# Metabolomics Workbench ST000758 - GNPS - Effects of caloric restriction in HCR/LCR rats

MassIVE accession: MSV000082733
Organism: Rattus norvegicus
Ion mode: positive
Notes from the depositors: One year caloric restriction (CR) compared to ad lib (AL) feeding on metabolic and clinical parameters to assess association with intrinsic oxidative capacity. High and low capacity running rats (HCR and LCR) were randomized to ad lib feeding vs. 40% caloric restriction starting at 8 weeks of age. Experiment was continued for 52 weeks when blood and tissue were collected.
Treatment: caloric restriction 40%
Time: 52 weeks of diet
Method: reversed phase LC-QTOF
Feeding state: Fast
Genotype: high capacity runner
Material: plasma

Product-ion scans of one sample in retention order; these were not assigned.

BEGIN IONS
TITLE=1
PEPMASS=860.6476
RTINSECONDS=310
184.073 16
784.583 100
801.488 3
802.588 61
832.573 2
842.557 5
842.601 3
END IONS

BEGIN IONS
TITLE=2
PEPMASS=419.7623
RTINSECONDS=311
71.087 20
119.085 3
124.998 11
149.021 43
149.032 20
153.054 38
275.165 19
293.168 9
333.173 100
333.198 14
343.201 5
351.172 67
402.339 15
419.766 53
END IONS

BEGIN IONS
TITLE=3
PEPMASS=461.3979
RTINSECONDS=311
95.086 2
131.085 5
137.096 6
153.055 2
177.091 10
191.107 4
191.142 3
215.139 4
221.150 2
291.227 2
317.255 4
333.274 2
373.307 5
401.333 2
401.371 6
403.363 3
411.360 7
419.355 9
429.370 38
443.344 7
443.388 5
461.394 100
END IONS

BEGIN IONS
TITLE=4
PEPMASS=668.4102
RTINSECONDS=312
227.125 16
229.144 4
277.214 6
300.144 4
307.114 5
339.289 18
351.252 17
363.172 16
367.334 8
369.351 24
419.235 13
437.359 10
493.390 21
509.385 4
517.425 8
533.417 34
615.496 84
633.458 7
633.500 41
651.377 100
651.465 4
668.419 6
END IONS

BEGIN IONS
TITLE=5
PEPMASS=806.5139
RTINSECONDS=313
184.073 29
185.077 3
186.080 3
605.475 5
623.516 8
661.466 17
747.496 13
771.565 3
786.585 4
787.588 3
788.579 100
803.979 2
END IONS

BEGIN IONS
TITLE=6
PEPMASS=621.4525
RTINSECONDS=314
215.142 5
223.051 18
241.061 4
271.208 6
279.112 16
335.178 21
367.345 5
368.342 9
369.347 5
370.355 4
383.331 22
385.341 4
386.350 5
397.061 6
415.190 6
453.119 27
509.182 82
526.211 4
526.230 7
565.247 56
586.456 4
621.453 100
END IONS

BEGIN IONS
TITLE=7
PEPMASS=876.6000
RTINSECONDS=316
313.273 5
599.501 100
858.594 5
859.528 18
END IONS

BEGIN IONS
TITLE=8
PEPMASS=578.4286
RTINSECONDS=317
59.064 11
71.051 5
99.050 5
159.103 18
367.336 100
369.360 6
383.326 40
384.337 41
385.344 47
483.381 5
498.409 11
511.227 8
518.415 6
518.426 13
537.363 6
537.388 31
543.420 6
543.445 15
560.456 5
561.373 6
561.438 4
561.461 8
END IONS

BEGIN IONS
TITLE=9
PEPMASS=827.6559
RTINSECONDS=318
184.073 18
185.076 3
809.584 100
END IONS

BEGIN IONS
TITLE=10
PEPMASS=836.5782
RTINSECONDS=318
184.073 15
576.500 2
777.514 1
801.564 1
804.554 1
809.588 1
818.575 62
836.589 100
END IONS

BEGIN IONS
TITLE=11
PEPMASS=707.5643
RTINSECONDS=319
59.065 1
184.073 2
219.176 1
220.173 2
369.342 1
370.345 1
372.357 1
397.303 1
494.496 1
518.488 1
518.502 1
524.499 12
648.487 27
690.434 1
690.486 2
707.563 100
END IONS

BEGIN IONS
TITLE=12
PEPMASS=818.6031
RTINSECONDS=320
163.111 3
179.106 3
217.158 22
218.162 9
219.174 100
220.177 46
260.164 9
261.168 4
346.176 23
347.179 14
509.285 2
564.341 44
565.344 92
632.329 11
633.333 30
688.393 10
689.395 48
744.455 3
745.456 32
783.510 59
800.597 3
801.527 2
END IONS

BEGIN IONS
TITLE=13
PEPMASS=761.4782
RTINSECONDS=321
163.112 3
179.106 2
184.071 4
203.146 3
219.173 68
370.359 2
519.198 2
526.297 2
576.273 2
631.325 2
632.332 41
688.393 48
703.564 7
744.459 32
761.486 100
END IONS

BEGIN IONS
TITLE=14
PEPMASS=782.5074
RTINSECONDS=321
184.073 39
217.159 26
219.175 46
260.164 15
277.215 7
346.173 32
367.338 13
369.350 46
383.329 88
397.183 7
453.319 7
491.313 8
564.342 100
589.479 15
623.406 7
729.481 6
729.518 28
747.507 20
747.531 19
764.558 65
765.520 17
765.545 23
END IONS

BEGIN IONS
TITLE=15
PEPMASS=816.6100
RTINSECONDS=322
184.073 24
219.172 5
367.335 3
369.351 8
564.329 2
743.450 3
781.568 4
798.596 100
799.540 3
END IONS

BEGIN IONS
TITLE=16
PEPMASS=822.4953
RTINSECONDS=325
184.073 25
369.350 7
432.359 6
586.334 4
639.495 38
763.485 100
766.434 4
787.595 6
800.574 9
801.592 4
804.554 21
804.596 9
822.490 76
END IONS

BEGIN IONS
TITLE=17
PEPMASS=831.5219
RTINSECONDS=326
163.113 3
184.073 23
185.076 4
186.078 3
219.174 9
350.171 5
369.352 2
378.169 3
568.337 6
648.529 4
702.380 4
771.521 4
772.524 5
786.501 77
811.592 6
813.604 100
814.536 3
END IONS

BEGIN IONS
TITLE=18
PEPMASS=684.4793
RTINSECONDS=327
119.091 6
175.148 6
215.185 5
281.098 4
281.124 4
294.159 4
355.066 7
369.348 71
383.324 14
429.104 4
495.400 5
533.395 9
607.411 10
624.450 4
643.267 4
643.291 10
649.486 7
666.453 9
667.444 10
667.461 7
668.417 6
684.484 100
END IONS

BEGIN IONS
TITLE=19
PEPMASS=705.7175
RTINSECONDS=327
59.066 4
184.073 100
185.077 19
315.168 4
331.319 6
337.082 4
337.174 10
340.353 63
340.393 4
365.193 6
366.375 73
367.333 4
369.351 23
370.339 4
370.361 15
383.327 14
384.358 8
632.320 4
687.512 29
688.449 6
703.296 6
705.723 32
END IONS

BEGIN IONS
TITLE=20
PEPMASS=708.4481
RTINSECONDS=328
88.114 14
184.074 5
203.177 2
308.224 3
369.340 2
369.355 10
379.294 2
383.313 4
391.302 2
431.353 3
621.352 3
632.334 3
648.474 1
649.491 3
673.485 2
690.522 4
690.546 6
690.573 2
691.352 3
691.391 5
706.228 1
708.445 100
END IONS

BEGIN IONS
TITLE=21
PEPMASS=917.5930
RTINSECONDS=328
163.112 3
217.157 4
219.173 25
412.132 3
468.212 2
469.360 4
470.362 4
470.379 2
471.372 4
519.193 5
524.274 14
552.340 4
552.361 2
575.257 2
631.309 3
631.333 10
743.439 4
770.503 10
799.538 2
826.517 3
886.577 2
917.596 100
END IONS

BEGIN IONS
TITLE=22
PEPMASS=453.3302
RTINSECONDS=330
88.112 1
102.126 1
187.037 22
210.186 1
239.157 1
240.154 1
393.202 1
420.354 2
435.379 7
436.368 3
453.332 100
END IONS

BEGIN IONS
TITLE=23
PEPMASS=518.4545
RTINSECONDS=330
88.114 31
133.101 2
149.135 1
159.116 3
161.132 2
167.073 1
187.145 3
191.182 1
201.166 3
213.164 3
227.181 1
241.191 1
311.274 2
367.335 56
385.348 34
431.351 15
465.365 1
483.385 5
501.376 2
501.397 2
518.454 100
END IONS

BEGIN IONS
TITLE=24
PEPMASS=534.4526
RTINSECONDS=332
88.077 3
88.112 100
89.060 2
129.056 3
165.074 6
223.174 4
329.230 2
363.177 11
385.264 7
397.042 19
409.085 8
431.335 5
431.344 13
439.131 18
475.290 5
493.213 6
517.365 8
517.411 11
534.447 52
END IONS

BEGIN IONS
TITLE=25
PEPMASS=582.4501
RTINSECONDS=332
95.086 1
147.117 4
149.128 1
154.089 1
161.130 3
189.162 1
196.096 4
214.107 17
217.197 2
229.195 2
233.221 2
243.207 2
259.240 1
273.254 1
287.274 2
369.351 40
370.359 2
383.332 5
489.209 2
564.422 6
564.440 10
582.447 100
END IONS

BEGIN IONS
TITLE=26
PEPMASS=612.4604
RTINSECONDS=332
149.131 4
175.145 2
201.165 2
223.054 4
226.108 3
229.197 2
244.112 3
261.226 3
281.051 6
297.077 2
299.257 2
355.068 5
367.337 4
369.351 32
370.352 4
383.348 2
559.461 9
577.474 16
577.498 3
594.449 12
595.357 5
612.458 100
END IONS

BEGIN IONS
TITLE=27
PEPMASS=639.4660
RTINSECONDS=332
271.128 3
279.116 4
335.186 3
336.174 3
369.351 7
370.356 2
453.120 3
454.124 7
509.184 10
510.190 22
566.243 15
566.289 3
579.461 5
604.456 3
621.301 6
621.488 9
622.307 100
622.354 7
626.583 2
END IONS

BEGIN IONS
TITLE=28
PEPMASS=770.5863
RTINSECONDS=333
175.146 5
219.210 4
261.263 4
331.188 5
349.198 7
351.215 4
367.210 15
367.333 99
369.347 100
370.356 12
371.356 13
383.330 23
384.330 13
385.218 9
385.342 11
699.533 9
711.414 3
717.536 16
735.548 43
752.591 6
753.556 36
768.091 4
END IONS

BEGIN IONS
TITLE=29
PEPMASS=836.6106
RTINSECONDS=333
184.073 18
369.341 2
369.359 1
429.375 2
445.410 2
568.344 1
653.500 3
741.533 1
777.535 3
778.548 2
783.554 2
783.594 1
800.580 5
800.642 3
801.581 3
804.511 1
804.553 1
808.566 1
818.508 2
818.597 45
819.519 3
836.605 100
END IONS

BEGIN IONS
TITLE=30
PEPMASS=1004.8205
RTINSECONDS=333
172.097 3
369.350 44
540.436 32
558.448 100
589.487 2
605.470 6
614.472 3
933.704 4
951.585 2
951.653 4
969.651 3
986.675 2
END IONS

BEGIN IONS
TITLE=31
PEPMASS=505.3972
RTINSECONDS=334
59.063 41
229.202 2
368.332 4
432.344 2
470.361 10
505.397 100
END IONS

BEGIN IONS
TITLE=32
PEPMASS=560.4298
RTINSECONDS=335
147.116 6
159.114 6
161.132 9
162.136 7
163.148 6
175.148 6
179.177 4
187.152 5
213.158 4
215.179 7
247.246 4
285.260 6
367.334 100
369.351 60
370.354 47
371.357 77
385.346 48
441.326 5
525.401 26
542.439 40
543.399 22
543.421 10
END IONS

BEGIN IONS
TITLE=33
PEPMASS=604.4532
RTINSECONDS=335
135.113 2
161.135 3
259.243 2
287.267 6
367.338 5
369.351 100
370.353 2
371.351 4
528.429 2
587.421 7
END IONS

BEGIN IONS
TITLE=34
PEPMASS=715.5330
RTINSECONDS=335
59.065 4
124.997 3
179.179 3
184.073 100
315.192 4
347.145 3
369.344 5
369.360 5
370.358 10
383.333 58
385.341 2
655.370 4
680.491 6
697.497 13
697.540 11
713.220 14
END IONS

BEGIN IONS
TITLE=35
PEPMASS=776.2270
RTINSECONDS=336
184.075 4
223.064 5
266.998 5
281.053 12
285.008 2
297.083 5
299.062 3
341.017 10
355.069 30
359.028 2
371.101 34
389.112 3
415.026 2
429.089 14
445.119 20
503.108 13
519.133 5
593.453 5
717.441 5
741.195 12
758.571 2
776.228 100
END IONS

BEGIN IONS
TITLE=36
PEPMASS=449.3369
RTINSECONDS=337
59.063 100
71.089 2
85.104 4
86.106 2
149.019 3
149.031 3
221.115 5
291.182 3
431.378 14
END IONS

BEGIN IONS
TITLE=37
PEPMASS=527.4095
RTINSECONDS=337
85.073 4
100.113 2
159.076 12
161.126 4
215.178 8
233.233 5
287.271 5
327.199 9
367.327 12
367.342 15
369.353 100
385.350 3
492.376 7
492.459 9
527.416 7
END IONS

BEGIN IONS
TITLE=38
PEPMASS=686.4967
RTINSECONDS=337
147.120 5
161.132 4
184.073 2
215.178 4
219.218 3
283.117 5
301.141 5
313.283 2
369.352 100
370.356 8
371.353 12
385.255 3
391.293 3
429.089 3
633.460 9
651.465 30
651.499 8
668.480 3
669.469 12
669.509 4
669.530 4
686.495 84
END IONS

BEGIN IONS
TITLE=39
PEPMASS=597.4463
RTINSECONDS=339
81.072 4
135.117 5
147.120 13
161.136 5
189.163 4
211.101 6
215.186 9
228.121 23
229.114 5
233.238 5
259.234 5
369.349 100
370.345 14
370.368 16
383.326 18
384.332 33
507.366 7
562.458 7
579.432 13
579.455 74
579.477 10
580.443 31
END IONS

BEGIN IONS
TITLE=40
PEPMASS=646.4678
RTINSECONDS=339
135.112 2
147.118 5
161.134 4
175.152 4
219.207 3
239.126 5
273.253 3
367.333 6
367.345 2
369.349 100
369.390 2
370.355 5
371.359 9
385.344 3
611.410 6
611.443 4
611.472 5
628.494 4
629.431 12
629.456 5
END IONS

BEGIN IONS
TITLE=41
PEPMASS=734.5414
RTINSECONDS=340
184.073 6
264.268 4
282.278 6
300.288 3
352.359 3
369.354 5
370.351 4
383.328 18
384.336 9
536.498 9
554.512 54
572.521 100
681.507 2
699.531 5
716.516 4
716.555 5
717.543 7
END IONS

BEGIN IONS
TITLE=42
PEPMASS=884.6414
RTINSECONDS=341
100.113 3
184.073 13
808.580 100
826.591 95
884.633 98
END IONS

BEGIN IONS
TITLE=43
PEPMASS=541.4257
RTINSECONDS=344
59.062 3
147.115 5
149.135 2
161.132 2
175.147 4
215.179 4
233.222 3
243.206 5
259.245 2
287.277 7
303.200 3
327.195 2
369.350 100
370.347 6
383.360 11
481.285 3
523.412 4
541.434 53
END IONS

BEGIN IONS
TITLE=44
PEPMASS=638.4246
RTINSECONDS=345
88.113 5
223.052 3
271.206 3
279.114 4
335.177 4
369.351 5
453.124 5
509.183 21
565.244 16
603.497 2
621.306 100
END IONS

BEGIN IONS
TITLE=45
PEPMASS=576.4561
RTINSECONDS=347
369.351 100
370.351 3
371.356 4
541.424 13
576.456 11
END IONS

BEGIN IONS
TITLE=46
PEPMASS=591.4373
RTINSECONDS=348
261.218 3
313.274 8
335.258 6
383.329 100
573.484 7
591.438 28
END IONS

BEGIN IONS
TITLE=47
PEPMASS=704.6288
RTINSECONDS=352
86.098 3
125.000 7
184.074 100
185.077 44
686.566 12
702.316 8
END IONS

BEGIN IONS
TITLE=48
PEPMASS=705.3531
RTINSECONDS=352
125.000 3
184.074 100
185.077 39
186.078 16
687.564 6
703.317 3
END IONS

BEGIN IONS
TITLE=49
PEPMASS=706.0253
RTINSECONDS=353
86.097 3
125.001 4
184.074 100
185.077 32
186.078 14
687.571 4
END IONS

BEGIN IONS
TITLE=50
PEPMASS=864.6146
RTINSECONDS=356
184.073 12
604.536 2
804.524 2
806.565 100
846.602 9
864.610 46
END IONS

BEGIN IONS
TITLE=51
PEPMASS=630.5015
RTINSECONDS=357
135.119 2
147.119 3
161.134 4
203.181 2
243.213 4
244.154 6
367.334 5
369.351 100
526.419 5
552.439 7
570.450 3
595.512 2
612.496 38
613.447 3
END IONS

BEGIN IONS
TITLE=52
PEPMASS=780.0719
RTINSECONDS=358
184.073 100
369.349 3
596.477 3
720.454 4
726.555 3
778.061 2
END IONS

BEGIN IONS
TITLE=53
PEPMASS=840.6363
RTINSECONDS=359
184.073 23
782.564 100
822.598 55
END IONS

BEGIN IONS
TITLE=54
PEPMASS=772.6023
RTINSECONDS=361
161.132 2
184.074 14
235.170 2
315.196 2
333.206 8
351.216 9
367.335 7
368.335 2
369.225 3
369.350 100
370.353 5
371.361 3
601.463 5
683.531 2
701.544 8
719.557 34
737.563 11
744.549 2
745.557 2
755.565 4
END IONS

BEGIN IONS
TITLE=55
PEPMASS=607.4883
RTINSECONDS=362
149.130 4
151.113 3
159.111 3
165.138 4
179.139 3
239.083 6
277.216 14
313.276 12
351.256 6
369.353 19
370.357 9
383.335 7
384.270 4
384.371 6
547.391 3
547.406 7
589.477 100
607.490 38
END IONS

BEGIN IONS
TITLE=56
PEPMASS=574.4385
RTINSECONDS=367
97.100 2
121.103 3
147.116 3
215.178 4
229.200 4
259.242 3
367.336 79
369.352 100
370.353 5
371.353 3
385.340 2
539.443 2
556.457 3
557.429 5
END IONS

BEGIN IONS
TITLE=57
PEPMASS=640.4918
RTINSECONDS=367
135.118 3
161.132 4
165.160 3
237.111 3
243.211 3
255.122 5
257.224 3
261.220 3
271.116 3
327.291 5
335.259 4
369.350 100
383.377 4
511.188 5
566.252 3
587.498 5
605.494 3
605.518 13
623.306 12
623.333 8
623.469 8
640.492 70
END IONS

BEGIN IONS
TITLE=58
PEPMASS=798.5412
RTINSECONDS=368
113.132 5
149.025 19
167.032 7
184.074 22
279.160 19
367.341 7
369.351 44
370.349 5
371.361 5
383.368 5
391.283 100
398.236 6
408.310 5
721.519 5
727.519 5
738.543 19
763.528 13
770.557 7
771.588 8
780.549 28
780.583 10
781.570 9
END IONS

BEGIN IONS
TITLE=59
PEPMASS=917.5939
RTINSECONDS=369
163.119 2
184.075 2
217.162 5
219.174 23
234.157 2
307.111 2
346.181 3
362.174 5
363.184 3
524.277 3
525.276 3
564.345 8
580.340 2
581.349 3
743.441 9
743.483 2
757.545 4
782.508 2
799.513 32
899.709 3
900.628 2
917.600 100
END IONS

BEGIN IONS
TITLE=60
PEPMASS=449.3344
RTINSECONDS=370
59.064 100
59.088 2
449.337 60
END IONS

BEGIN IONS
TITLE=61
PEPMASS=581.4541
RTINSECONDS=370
57.073 2
165.126 3
249.182 5
277.179 5
369.348 7
463.411 11
519.474 63
529.462 4
547.469 37
564.494 100
END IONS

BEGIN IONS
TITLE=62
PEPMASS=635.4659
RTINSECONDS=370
81.081 2
121.070 1
135.117 2
147.116 3
161.133 2
163.148 2
175.150 2
228.201 2
233.225 2
257.234 2
267.123 4
278.224 1
287.279 1
369.349 42
369.375 2
370.353 12
371.359 2
600.459 4
617.454 8
617.491 1
618.515 3
635.462 100
END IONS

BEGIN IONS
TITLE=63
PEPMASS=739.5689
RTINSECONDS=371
59.063 1
367.334 1
368.338 1
556.504 14
680.494 24
737.223 1
739.566 100
END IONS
